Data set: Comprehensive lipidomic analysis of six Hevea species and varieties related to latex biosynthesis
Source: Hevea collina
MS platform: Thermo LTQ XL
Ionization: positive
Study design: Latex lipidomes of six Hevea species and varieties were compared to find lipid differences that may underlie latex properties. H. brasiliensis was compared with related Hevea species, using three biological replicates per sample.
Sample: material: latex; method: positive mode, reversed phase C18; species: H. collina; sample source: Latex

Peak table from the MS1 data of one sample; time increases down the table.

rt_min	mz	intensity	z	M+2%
19.66	219.2	5.2e3	-	-
19.72	1303.2	6.7e3	-	-
19.72	281.1	6.1e3	-	-
19.79	299.1	8.8e3	-	-
19.79	1010.5	8.5e3	-	-
19.79	415.0	8.2e3	-	-
19.98	371.1	6.3e3	-	-
20.05	659.5	5.3e3	-	-
20.12	341.1	6.8e3	-	-
20.12	603.5	2.6e3	-	-
20.18	221.1	4.2e3	-	-
20.25	684.2	5.4e3	-	-
20.25	415.1	4.9e3	-	-
20.25	401.1	4.5e3	-	-
20.25	700.6	3.2e3	-	-
20.32	798.6	5.6e3	-	-
20.32	698.2	5.3e3	-	-
20.32	705.5	4.7e3	-	-
20.32	356.1	3.2e3	-	-
20.32	231.1	2.2e3	-	-
20.39	780.6	7.0e3	1	-
20.45	699.5	5.5e3	-	-
20.45	305.2	4.5e3	-	-
20.45	717.6	4.3e3	-	-
20.45	349.2	4.2e3	-	-
20.45	209.1	4.1e3	-	-
20.52	631.5	8.0e3	-	-
20.52	737.2	4.3e3	-	-
20.52	746.3	2.6e3	-	-
20.59	767.3	3.5e3	-	-
20.66	664.6	8.5e3	-	-
20.66	636.6	7.2e3	-	-
20.73	598.6	7.4e3	-	-
20.73	714.6	4.9e3	-	-
20.80	719.5	6.2e3	1	-
20.80	519.2	4.8e3	-	-
20.80	790.4	4.1e3	1	-
20.80	277.2	3.4e3	-	-
20.83	742.6	6.0e3	1	-
20.83	824.7	2.6e3	-	-
